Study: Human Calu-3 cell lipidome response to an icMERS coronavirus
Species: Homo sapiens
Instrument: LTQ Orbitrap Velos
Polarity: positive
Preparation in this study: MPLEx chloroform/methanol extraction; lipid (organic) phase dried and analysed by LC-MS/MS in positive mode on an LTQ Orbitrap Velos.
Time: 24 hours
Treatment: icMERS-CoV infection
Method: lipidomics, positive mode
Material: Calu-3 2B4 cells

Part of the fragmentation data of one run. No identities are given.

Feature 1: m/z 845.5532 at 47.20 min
{"data": {"252.3036": 2, "264.1582": 20, "265.1960": 14, "282.9679": 5, "343.3594": 3, "449.3948": 2, "459.3086": 17, "461.2881": 12, "489.4446": 2, "502.5811": 13, "503.5108": 33, "505.2989": 20, "507.3363": 10, "520.4529": 10, "521.5175": 31, "559.4896": 4, "584.4168": 2, "585.5554": 100, "586.2715": 2, "603.6504": 2, "659.6767": 3, "660.6260": 9, "673.6327": 3, "683.6033": 5, "785.6779": 2, "786.6849": 1, "827.6636": 13, "828.4485": 2}}

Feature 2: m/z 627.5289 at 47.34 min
{"data": {"159.0900": 3, "163.1208": 4, "177.1648": 3, "183.1956": 4, "187.2201": 6, "189.1523": 5, "199.1782": 3, "215.2327": 4, "247.2601": 6, "265.2587": 14, "267.3255": 4, "268.2788": 4, "289.3183": 6, "314.3412": 6, "327.3900": 3, "339.3218": 27, "340.3546": 7, "341.3616": 54, "342.3522": 73, "343.3669": 53, "345.3096": 39, "346.3993": 4, "469.5500": 4, "553.7412": 6, "609.5547": 7, "610.6133": 6, "611.5555": 3, "627.5350": 100}}

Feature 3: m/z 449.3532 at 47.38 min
{"data": {"83.0852": 1, "85.0351": 22, "86.0223": 10, "99.0598": 15, "100.0287": 10, "141.0498": 62, "142.0493": 47, "143.0254": 11, "148.9126": 6, "149.9746": 7, "150.9898": 2, "287.0732": 1, "289.1912": 32, "290.1555": 100, "291.1259": 92, "307.1513": 4, "308.1818": 14, "309.1358": 20, "337.2643": 1, "383.4712": 1, "389.4398": 1, "391.4111": 1, "430.4994": 1, "431.4851": 11, "432.5008": 1}}

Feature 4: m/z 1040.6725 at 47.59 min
{"data": {"355.2943": 4, "397.4536": 2, "447.0190": 3, "518.6705": 10, "536.6234": 30, "554.4723": 12, "698.9597": 5, "716.6296": 8, "728.5530": 2, "753.7824": 2, "768.4896": 3, "778.4008": 4, "797.7527": 2, "842.0159": 3, "859.2894": 2, "860.7433": 21, "878.1409": 3, "878.8670": 20, "955.5291": 9, "962.9451": 2, "964.9113": 2, "984.6255": 2, "996.0422": 3, "997.8417": 3, "1006.1811": 2, "1022.1979": 13, "1022.8151": 100, "1024.9625": 2}}

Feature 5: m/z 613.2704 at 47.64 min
{"data": {"221.2396": 2, "239.1910": 40, "269.2777": 2, "327.2988": 28, "340.0025": 20, "593.5267": 1, "594.6006": 4, "596.2135": 100}}

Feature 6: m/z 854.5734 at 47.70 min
{"data": {"184.0627": 51, "236.1085": 6, "286.9186": 26, "470.4661": 6, "472.4406": 7, "496.5250": 7, "526.4981": 6, "541.3005": 6, "572.6622": 18, "573.7484": 6, "591.4545": 18, "599.6265": 8, "636.6412": 6, "645.8381": 7, "648.5051": 8, "655.7568": 36, "669.7012": 9, "697.1164": 6, "729.5666": 7, "753.3495": 10, "767.5494": 100, "768.6453": 7, "792.9409": 8, "795.8679": 39, "812.4340": 7, "836.9257": 31, "837.6334": 16, "838.5033": 7}}

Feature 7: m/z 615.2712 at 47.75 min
{"data": {"137.1699": 2, "187.1857": 2, "204.1172": 1, "207.1609": 1, "213.8555": 1, "239.1935": 30, "240.2787": 8, "241.2839": 10, "269.3025": 4, "270.3400": 3, "271.3235": 1, "282.3210": 1, "290.2096": 1, "327.2935": 42, "328.3333": 46, "333.3701": 1, "340.0919": 6, "341.0879": 3, "342.0718": 17, "344.3086": 1, "464.4976": 2, "555.5314": 2, "566.0831": 2, "595.3602": 3, "596.3467": 5, "597.4086": 13, "598.2958": 100, "607.1017": 2}}

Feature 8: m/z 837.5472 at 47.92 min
{"data": {"183.9486": 11, "208.8560": 3, "359.2099": 4, "401.2928": 6, "463.5183": 4, "481.3751": 4, "497.3574": 4, "499.3066": 26, "508.2498": 3, "577.5504": 21, "626.6312": 7, "634.7303": 3, "651.7545": 12, "652.6086": 100, "653.2592": 3, "654.4304": 4, "678.6156": 3, "679.5394": 4, "726.3702": 3, "739.7788": 5, "750.6004": 11, "752.8170": 4, "763.5394": 14, "777.7662": 6, "778.6274": 7, "801.8395": 5, "819.5055": 45, "820.6274": 6}}

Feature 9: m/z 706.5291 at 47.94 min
{"data": {"183.9814": 100, "184.9883": 24, "185.9990": 12, "448.4208": 3, "466.3802": 1, "688.6451": 4}}

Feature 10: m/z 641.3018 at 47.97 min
{"data": {"172.0529": 9, "177.0034": 6, "195.1042": 14, "209.0919": 7, "309.3413": 6, "341.3516": 9, "355.4272": 11, "370.3784": 6, "376.3571": 8, "465.5591": 10, "500.7908": 7, "506.7068": 10, "517.5491": 26, "520.2126": 8, "543.2678": 7, "552.6137": 7, "567.5264": 7, "571.2610": 11, "581.4091": 22, "582.7756": 8, "583.6047": 7, "585.3633": 47, "588.5984": 14, "596.6789": 12, "597.8109": 6, "605.5330": 9, "623.4471": 100, "624.5931": 54}}

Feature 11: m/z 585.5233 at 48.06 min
{"data": {"91.0539": 2, "95.0851": 4, "97.1012": 2, "105.0697": 2, "107.0856": 2, "109.1005": 3, "119.0857": 4, "121.1013": 4, "133.1010": 3, "157.1019": 2, "164.1782": 2, "197.0044": 2, "203.1786": 4, "269.2283": 3, "287.2379": 4, "293.8061": 2, "297.7162": 2, "333.3542": 2, "417.2195": 14, "473.2812": 100, "528.4317": 2, "529.3434": 52, "534.4147": 1}}

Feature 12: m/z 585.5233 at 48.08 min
{"data": {"131.0729": 2, "147.0231": 1, "156.9684": 2, "159.0673": 1, "171.0449": 3, "185.1476": 3, "187.0241": 2, "189.1779": 1, "198.9804": 2, "201.0937": 3, "203.1434": 9, "215.1590": 2, "225.2099": 3, "269.1398": 27, "271.1915": 4, "281.2629": 7, "287.1896": 6, "299.3107": 3, "343.3972": 3, "353.2858": 3, "421.3788": 2, "473.3033": 8, "527.4615": 2, "529.3549": 100, "530.4003": 5, "536.2321": 1, "567.5776": 10, "568.4307": 3}}

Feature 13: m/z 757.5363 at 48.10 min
{"data": {"98.9836": 1, "124.9999": 2, "149.1319": 1, "155.0107": 6, "171.1924": 1, "184.0734": 100, "185.0769": 32, "186.0776": 21, "187.0804": 3, "213.7488": 1, "262.7628": 1, "332.8154": 1, "339.2894": 8, "391.0318": 1, "564.5483": 1, "592.4199": 1}}

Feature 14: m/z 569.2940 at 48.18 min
{"data": {"345.0437": 2, "401.1065": 22, "457.1687": 100, "513.2311": 10}}

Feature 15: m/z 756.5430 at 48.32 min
{"data": {"183.9877": 100, "185.0120": 27, "185.9812": 9, "518.4885": 2, "536.6499": 1, "573.5021": 1, "615.5803": 2, "680.6119": 21, "696.7873": 1, "697.7771": 5, "698.5907": 17, "738.5856": 2, "739.6929": 1}}

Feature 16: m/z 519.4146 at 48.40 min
{"data": {"139.0031": 29, "149.0848": 23, "150.0125": 22, "187.7758": 25, "193.8863": 24, "262.2529": 98, "263.2561": 100, "282.7645": 26, "308.6700": 24, "422.0555": 23, "444.3155": 23, "468.0226": 31}}

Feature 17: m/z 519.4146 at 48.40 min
{"data": {"153.0155": 2, "173.1739": 3, "223.1670": 2, "233.1451": 2, "262.2395": 17, "263.2792": 22, "264.2985": 6, "265.2187": 3, "280.2337": 4, "325.2693": 2, "393.2368": 6, "407.2882": 2, "431.4436": 2, "443.3892": 2, "445.4017": 3, "448.2978": 2, "459.5334": 5, "461.3841": 4, "463.4497": 6, "474.4124": 2, "475.3360": 3, "477.4708": 3, "483.5119": 7, "489.4705": 8, "491.4611": 2, "501.5204": 100, "502.3480": 13, "510.5771": 3}}

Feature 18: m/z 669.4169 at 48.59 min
{"data": {"195.2431": 9, "203.0520": 8, "222.1377": 21, "283.1957": 9, "295.2787": 25, "365.3022": 9, "377.2716": 13, "387.2364": 9, "401.4288": 7, "495.4529": 10, "520.5425": 16, "539.6017": 14, "547.5427": 9, "552.7355": 8, "557.3658": 7, "575.4816": 9, "591.9882": 18, "593.3397": 23, "599.4587": 10, "609.4957": 21, "611.4924": 100, "623.6345": 24, "626.8488": 7, "633.5645": 24, "642.3503": 14, "651.0389": 46, "651.7052": 60, "652.5030": 37}}

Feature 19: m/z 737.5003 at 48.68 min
{"data": {"184.0551": 100, "185.1036": 43, "186.0478": 13, "194.9514": 8, "235.1562": 11, "255.2415": 15, "351.3093": 13, "355.2968": 7, "448.7861": 9, "451.6764": 8, "459.5021": 11, "468.4537": 8, "491.5629": 13, "552.5878": 92, "595.4798": 19, "596.7112": 52, "617.7561": 7, "639.5485": 45, "640.4446": 15, "644.6971": 9, "646.6917": 7, "661.7210": 9, "677.6505": 26, "678.7609": 8, "679.6116": 52, "719.8047": 49, "720.7684": 7, "728.3959": 12}}

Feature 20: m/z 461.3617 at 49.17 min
{"data": {"83.0895": 4, "85.0628": 30, "97.0929": 1, "99.0407": 38, "113.0609": 6, "141.0784": 71, "148.9921": 8, "155.0611": 68, "167.0089": 1, "287.9909": 3, "289.1284": 100, "303.1138": 92, "307.2163": 28, "321.2352": 29, "443.4821": 3}}

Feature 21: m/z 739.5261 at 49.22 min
{"data": {"154.8939": 15, "183.9774": 4, "191.0808": 5, "195.0220": 3, "205.1027": 5, "210.9377": 19, "247.1822": 19, "265.1823": 67, "275.2679": 3, "285.2075": 19, "303.2266": 52, "321.2421": 23, "323.3741": 3, "339.3097": 4, "401.2653": 29, "419.2504": 27, "457.2794": 26, "475.2603": 34, "529.5593": 6, "603.5879": 100, "641.5786": 4, "683.5993": 5, "720.7683": 4, "721.7476": 9, "722.3871": 34}}

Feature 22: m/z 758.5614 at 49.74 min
{"data": {"183.9734": 100, "184.9640": 19, "185.9722": 8, "281.0072": 15, "299.0173": 2, "341.1222": 3, "355.0660": 2, "415.1002": 2, "429.0964": 7, "430.0641": 3, "503.1122": 16, "504.1076": 6, "617.5978": 2, "700.6038": 1, "740.5328": 5, "741.5195": 3}}

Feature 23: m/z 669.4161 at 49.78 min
{"data": {"179.1640": 3, "194.9666": 4, "250.2654": 19, "311.3437": 7, "356.3338": 5, "385.2703": 3, "485.6747": 2, "488.4988": 18, "490.7161": 3, "491.5290": 8, "506.5051": 10, "507.7277": 9, "510.8373": 3, "539.4521": 3, "545.5764": 3, "555.3569": 2, "571.7288": 5, "592.5208": 3, "608.9310": 7, "609.5604": 5, "611.5276": 100, "612.4046": 3, "624.6432": 5, "626.5543": 4, "649.8480": 2, "650.6689": 8, "651.7366": 33, "652.6249": 8}}

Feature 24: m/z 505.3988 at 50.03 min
{"data": {"137.0959": 7, "145.0848": 2, "219.2143": 4, "251.1707": 3, "261.8989": 4, "282.1039": 4, "297.2945": 3, "312.9646": 3, "334.2776": 2, "335.1747": 2, "361.4471": 5, "405.6802": 3, "412.7778": 2, "417.0739": 2, "439.3613": 2, "444.4779": 2, "445.5385": 5, "447.4238": 10, "452.8637": 3, "459.5578": 4, "462.5500": 2, "463.3112": 4, "469.3723": 4, "477.7242": 7, "487.4831": 100, "488.4780": 24, "496.5490": 10, "497.5583": 3}}

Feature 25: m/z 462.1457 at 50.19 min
{"data": {"95.0852": 7, "99.9761": 5, "105.0531": 5, "135.8567": 5, "147.0652": 8, "149.0233": 7, "149.0446": 36, "150.0496": 7, "152.8300": 4, "174.9090": 6, "190.1753": 5, "225.0436": 8, "248.0443": 5, "325.9858": 15, "327.0664": 5, "341.0178": 37, "342.0176": 100, "359.0277": 26, "360.0284": 62, "407.9379": 5}}

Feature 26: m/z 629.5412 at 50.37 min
{"data": {"135.1113": 1, "145.1378": 1, "161.0967": 1, "177.2207": 1, "185.0999": 1, "189.1966": 2, "201.1816": 2, "203.1474": 4, "204.1219": 3, "247.2035": 1, "265.2473": 3, "269.2227": 5, "270.2435": 7, "271.2383": 5, "273.2608": 2, "291.2924": 2, "341.3507": 56, "342.3440": 100, "343.3526": 61, "345.3287": 5, "347.3961": 4, "373.4148": 1, "396.3745": 3, "397.4017": 2, "555.6235": 1, "573.6531": 2, "611.5480": 7, "612.5721": 3}}

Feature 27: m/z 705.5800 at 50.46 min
{"data": {"124.9998": 3, "184.0734": 100, "185.0769": 25, "186.0777": 10}}

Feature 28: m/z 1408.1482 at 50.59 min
{"data": {"98.9841": 6, "104.1069": 2, "124.9999": 15, "184.0735": 100, "185.0770": 12, "186.0777": 2}}

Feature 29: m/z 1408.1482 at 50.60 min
{"data": {"367.1923": 1, "685.6161": 3, "686.6501": 3, "703.7675": 86, "704.6410": 100, "705.5889": 19, "717.6614": 4, "718.6638": 4, "807.7603": 1, "886.1810": 5, "886.9136": 59, "887.7035": 64, "888.6010": 17}}

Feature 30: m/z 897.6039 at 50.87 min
{"data": {"282.9577": 35, "291.2583": 2, "367.2558": 2, "391.3628": 3, "566.3298": 3, "573.6447": 3, "578.9108": 2, "587.5938": 7, "591.7005": 2, "612.1965": 4, "615.7192": 6, "616.8157": 2, "629.6188": 5, "637.6252": 100, "638.5408": 4, "666.6107": 2, "690.0097": 2, "703.7703": 10, "713.5400": 2, "716.9225": 2, "784.7626": 2, "798.6987": 3, "810.5718": 2, "839.8187": 6, "852.8452": 2, "862.0949": 2, "879.7023": 9, "883.2630": 2}}

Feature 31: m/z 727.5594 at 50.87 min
{"data": {"146.9817": 8, "184.0741": 1, "504.5082": 1, "521.5082": 1, "522.5168": 1, "542.4908": 11, "543.4944": 26, "544.4968": 70, "667.4854": 20, "668.4893": 100, "727.5638": 22}}

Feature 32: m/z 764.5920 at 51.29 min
{"data": {"183.9864": 18, "577.5735": 2, "578.6107": 4, "579.6019": 18, "623.5653": 100, "624.3168": 3, "666.5600": 8, "706.5872": 36, "746.7589": 2}}

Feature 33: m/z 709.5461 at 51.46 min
{"data": {"124.9998": 6, "127.0040": 1, "184.0734": 100, "185.0769": 34, "186.0777": 26, "187.0812": 3}}

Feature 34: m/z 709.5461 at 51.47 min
{"data": {"183.9801": 100, "184.9612": 36, "185.9640": 18, "187.0652": 1}}

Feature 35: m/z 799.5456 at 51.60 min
{"data": {"339.2984": 2, "341.3140": 2, "433.2693": 5, "441.2790": 2, "443.2805": 3, "459.2949": 79, "460.4087": 2, "461.2938": 100, "487.3286": 7, "781.5553": 21}}

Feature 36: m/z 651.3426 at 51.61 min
{"data": {"137.1192": 2, "151.1333": 1, "181.2144": 1, "197.1133": 1, "201.1257": 1, "213.2427": 1, "277.3419": 10, "295.2910": 90, "322.0249": 43, "341.4133": 7, "367.4049": 1, "371.0684": 1, "632.3805": 7, "633.6090": 23, "634.3717": 100}}

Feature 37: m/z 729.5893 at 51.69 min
{"data": {"183.9682": 94, "524.5843": 1, "545.5121": 5, "546.5131": 12, "669.5331": 41, "670.5238": 100, "711.6640": 12, "729.5983": 3}}

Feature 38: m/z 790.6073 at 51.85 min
{"data": {"183.9624": 22, "591.6597": 1, "603.6787": 2, "604.6393": 4, "605.6149": 30, "649.5844": 9, "692.5075": 5, "730.6480": 2, "731.7304": 6, "732.6010": 100, "772.7560": 4}}

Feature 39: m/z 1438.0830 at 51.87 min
{"data": {"706.6276": 91, "707.5966": 1, "720.6654": 14, "732.6473": 100, "733.6726": 2, "746.6528": 15, "791.7946": 1, "817.7065": 1, "889.6736": 6, "915.7197": 6, "916.7650": 2, "917.7800": 1, "1379.0681": 5}}

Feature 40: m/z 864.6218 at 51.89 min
{"data": {"145.8823": 5, "184.0731": 100, "200.1768": 6, "284.2954": 15, "339.6819": 5, "346.8884": 5, "373.7227": 6, "433.7420": 5, "447.8329": 5, "467.4893": 5, "479.4221": 6, "481.0656": 5, "522.5222": 30, "561.5381": 6, "675.2762": 5, "750.0472": 6, "804.7872": 6}}

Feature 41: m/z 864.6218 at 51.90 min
{"data": {"522.6567": 6, "540.6177": 100, "541.6487": 1, "653.6484": 12, "679.7663": 14, "702.1819": 6, "702.7953": 9, "722.5029": 1, "733.6440": 2, "763.4969": 3, "766.7036": 1, "777.4918": 2, "804.6017": 1, "805.7740": 7, "806.6966": 30, "846.7988": 6, "847.8093": 2}}

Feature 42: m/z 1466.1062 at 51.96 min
{"data": {"732.6486": 73, "733.6427": 100, "734.6405": 31, "746.6483": 11, "747.6641": 15, "748.6588": 5, "817.8687": 1, "818.8363": 1, "915.7307": 4, "916.7220": 6, "917.6636": 3, "1406.0411": 3, "1407.2094": 3}}

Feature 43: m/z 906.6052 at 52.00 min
{"data": {"267.1595": 34, "290.1393": 21, "324.9551": 22, "339.3498": 27, "341.0558": 44, "355.1534": 79, "429.0447": 89, "478.3206": 19, "480.4547": 21, "583.7012": 27, "595.3756": 23, "607.7589": 27, "633.0392": 19, "649.2056": 20, "706.7164": 21, "707.7502": 28, "722.5058": 20, "734.7794": 23, "748.7345": 44, "754.6275": 27, "818.9560": 23, "825.9744": 29, "846.6723": 61, "847.7821": 100, "864.1469": 22, "887.8502": 38, "888.6537": 43, "889.7097": 72}}

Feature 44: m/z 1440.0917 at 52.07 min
{"data": {"706.6008": 89, "707.5825": 91, "708.5706": 15, "720.5809": 16, "721.6478": 13, "722.5514": 2, "732.6279": 86, "733.6110": 100, "734.5975": 21, "746.5876": 12, "747.6127": 17, "748.6068": 3, "791.6190": 1, "792.7744": 1, "818.7738": 1, "889.6641": 5, "890.6184": 7, "891.7308": 1, "915.6738": 6, "916.6649": 11, "917.6576": 3, "1380.1005": 9, "1381.0573": 3}}

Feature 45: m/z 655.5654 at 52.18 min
{"data": {"144.9827": 4, "147.0829": 2, "159.0698": 4, "171.0094": 3, "173.1251": 4, "175.0574": 3, "185.0661": 4, "187.1359": 3, "189.1405": 2, "199.0571": 3, "201.0938": 5, "203.0876": 8, "213.0615": 2, "215.1035": 6, "229.1298": 2, "241.1896": 3, "255.1895": 3, "267.1839": 5, "297.2060": 7, "315.3318": 5, "341.2755": 20, "353.2787": 4, "371.2871": 32, "387.4170": 2, "581.5256": 4, "599.5761": 3, "637.5305": 3, "655.5702": 100}}

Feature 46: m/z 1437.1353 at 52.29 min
{"data": {"703.8107": 1, "704.7855": 3, "705.6600": 61, "719.6647": 3, "732.6156": 97, "733.5962": 3, "746.6368": 9, "835.7834": 1, "856.6198": 1, "888.7676": 2, "915.6284": 100, "916.6565": 3, "1378.1174": 1}}

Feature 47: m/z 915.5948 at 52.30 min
{"data": {"95.0855": 2, "104.1067": 4, "109.1004": 1, "131.0857": 4, "133.1009": 2, "145.1008": 3, "147.1161": 1, "159.1170": 1, "171.1166": 1, "184.0732": 100, "189.1620": 3, "201.1641": 2, "203.1794": 2, "215.1781": 2, "217.1948": 3, "237.8337": 1, "283.0111": 1, "297.2576": 10, "315.2678": 21, "331.2638": 3, "333.2759": 3, "335.0772": 1, "341.3046": 26, "371.2940": 28, "387.2865": 1, "389.3044": 4, "655.5658": 21, "732.5494": 3}}

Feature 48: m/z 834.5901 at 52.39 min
{"data": {"183.9665": 100, "184.9480": 26, "185.9751": 11, "569.5106": 1, "570.4350": 2, "649.6616": 2}}

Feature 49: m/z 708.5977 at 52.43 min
{"data": {"124.9997": 3, "184.0733": 100, "185.0769": 35, "186.0776": 27, "187.0816": 3}}

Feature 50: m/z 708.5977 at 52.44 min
{"data": {"183.9923": 100, "184.9880": 38, "185.9906": 24, "186.9684": 3, "689.7252": 3, "690.6637": 6}}

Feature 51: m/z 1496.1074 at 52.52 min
{"data": {"524.4898": 2, "732.6118": 94, "733.6306": 65, "734.5676": 2, "736.9503": 2, "746.6352": 14, "747.6463": 11, "764.6232": 100, "765.6248": 82, "778.6313": 15, "779.7089": 11, "791.7952": 1, "792.5840": 1, "817.6412": 1, "857.7385": 2, "915.6801": 6, "916.6560": 6, "947.6824": 5, "948.7595": 5, "1438.1586": 7}}
